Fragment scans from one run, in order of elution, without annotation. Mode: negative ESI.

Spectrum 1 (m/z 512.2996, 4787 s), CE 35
strong (>30%): 452.333
weak (<5%): 467.462

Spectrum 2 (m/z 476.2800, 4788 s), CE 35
strong (>30%): 279.263
weak (<5%): 214.132 458.025

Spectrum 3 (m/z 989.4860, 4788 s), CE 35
strong (>30%): 953.611
medium (5-30%): 945.571 971.585 944.520
weak (<5%): 958.540 970.926 799.644 816.539 556.481 881.216 659.670 511.474 946.517 926.655 913.889 737.088 947.569 959.773 856.670 563.463 758.762 478.430

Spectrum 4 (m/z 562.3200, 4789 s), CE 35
strong (>30%): 502.307
weak (<5%): 277.268 544.136 447.102

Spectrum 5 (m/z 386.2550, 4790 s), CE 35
strong (>30%): 368.218 127.983 257.297 342.407 356.438 170.019
medium (5-30%): 341.331 188.057
weak (<5%): 350.311 324.253 146.015 174.056 338.307

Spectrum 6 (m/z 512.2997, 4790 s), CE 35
strong (>30%): 452.335
weak (<5%): 466.228

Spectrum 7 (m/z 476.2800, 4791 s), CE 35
strong (>30%): 279.231
weak (<5%): 214.088 457.524

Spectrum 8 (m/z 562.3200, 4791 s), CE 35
strong (>30%): 502.381
weak (<5%): 277.346

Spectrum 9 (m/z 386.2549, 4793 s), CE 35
strong (>30%): 368.301 127.933 257.215 170.022
medium (5-30%): 356.370 188.096 350.272 146.001
weak (<5%): 324.343 144.084 338.416 270.172

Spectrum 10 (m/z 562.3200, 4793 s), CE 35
strong (>30%): 502.429
weak (<5%): 277.310

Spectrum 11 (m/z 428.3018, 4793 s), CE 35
strong (>30%): 299.372 410.295
medium (5-30%): 384.422 127.947
weak (<5%): 398.422 365.234

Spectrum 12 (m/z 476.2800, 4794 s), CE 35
strong (>30%): 279.343
weak (<5%): 440.094 458.477 374.889 431.046

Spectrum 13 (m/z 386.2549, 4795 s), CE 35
strong (>30%): 368.263 127.934 257.234 342.388 170.086
medium (5-30%): 356.304 350.284 188.001 146.030
weak (<5%): 143.985 341.261 324.393

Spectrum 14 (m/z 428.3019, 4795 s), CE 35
strong (>30%): 299.308 410.395
medium (5-30%): 384.351 127.977
weak (<5%): 398.486 354.338 336.361

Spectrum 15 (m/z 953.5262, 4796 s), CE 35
strong (>30%): 935.576 657.512
medium (5-30%): 891.579 567.627 909.290 499.510 893.416 745.617 921.810 789.617 497.293 807.500 639.120 562.578 794.795 917.191 709.880 822.548
weak (<5%): 723.473 909.901 653.460 691.673 737.303 934.471 484.392 595.167 853.554 922.502

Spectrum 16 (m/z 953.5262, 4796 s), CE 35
strong (>30%): 936.512 657.448 499.351 479.178 658.381
medium (5-30%): 500.485 784.765 480.510 909.628 935.403 892.584 639.662 939.783 498.525 822.464 597.414 918.447 568.138 746.505 853.506 808.587 745.281 435.357 890.863 670.350 870.544 807.600 557.138

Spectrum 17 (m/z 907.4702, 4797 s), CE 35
strong (>30%): 889.424 699.561 845.475 581.599 491.462
medium (5-30%): 846.580 563.449 423.425 863.741 761.382 403.471 847.685 775.555 717.533 828.570 465.338 757.459 421.307 759.402
weak (<5%): 842.509 599.225 658.237 483.148 861.423 493.500 768.649 307.068 835.519

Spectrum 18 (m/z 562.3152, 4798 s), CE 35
strong (>30%): 502.368
medium (5-30%): 503.366

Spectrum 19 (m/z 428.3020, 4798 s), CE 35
strong (>30%): 299.295 410.307
medium (5-30%): 384.327 127.936 398.313
weak (<5%): 354.283 336.402

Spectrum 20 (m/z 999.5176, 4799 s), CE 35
strong (>30%): 968.489 881.533 851.524 955.518 819.002 582.437 981.810 903.961 621.283 913.370
medium (5-30%): 980.745 567.294 954.713 969.596 836.611

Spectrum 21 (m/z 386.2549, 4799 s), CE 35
strong (>30%): 127.906 368.278 369.348 257.216 170.006 342.314 356.342
medium (5-30%): 343.322 129.009 171.060 188.114 146.069
weak (<5%): 351.420 324.148 350.366 371.204 143.970 325.341 189.098 285.244 327.103

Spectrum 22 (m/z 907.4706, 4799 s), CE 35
strong (>30%): 889.479 491.505 845.529 581.388
medium (5-30%): 699.427 761.573 403.441 717.425 563.490 599.354 846.435 775.269 493.654 860.556 692.406 811.566 863.825 789.681 537.402
weak (<5%): 819.461 877.507 386.359 861.421 745.657 859.637 743.909 551.165 858.675

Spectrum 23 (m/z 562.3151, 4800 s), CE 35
strong (>30%): 502.366
medium (5-30%): 503.406

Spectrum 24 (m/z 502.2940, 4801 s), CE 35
strong (>30%): 277.335
weak (<5%): 224.174 452.313 242.044

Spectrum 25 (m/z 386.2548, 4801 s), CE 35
strong (>30%): 127.964 368.267 257.215 356.355 369.290 170.041
medium (5-30%): 342.308 258.303 357.327 343.303 188.029 128.990 350.241 171.086
weak (<5%): 146.004 351.432 324.392 299.246 353.223 325.397 144.097

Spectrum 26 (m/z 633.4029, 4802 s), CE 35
strong (>30%): 489.398 615.474 471.451 589.495
medium (5-30%): 531.364 616.469 571.419 590.464 316.237
weak (<5%): 427.407 472.503 453.517 476.143 405.487 513.598 454.940 317.351 460.127 410.949 624.094 591.434 567.699 261.159 587.728 301.223

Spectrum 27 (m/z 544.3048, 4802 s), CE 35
strong (>30%): 277.222
weak (<5%): 266.085 284.056

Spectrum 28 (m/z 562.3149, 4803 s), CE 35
strong (>30%): 502.353
medium (5-30%): 503.358

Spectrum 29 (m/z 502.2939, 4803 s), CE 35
strong (>30%): 277.215
weak (<5%): 224.183 242.189 452.339 233.272 275.278

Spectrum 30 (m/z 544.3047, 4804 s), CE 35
strong (>30%): 277.267
medium (5-30%): 266.207
weak (<5%): 284.190 525.785

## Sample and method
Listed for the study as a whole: food metagenome, blank sample
Instrument: LTQ-FT (Thermo Fisher Scientific)
This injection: food: Natto; organism: food metagenome
Project: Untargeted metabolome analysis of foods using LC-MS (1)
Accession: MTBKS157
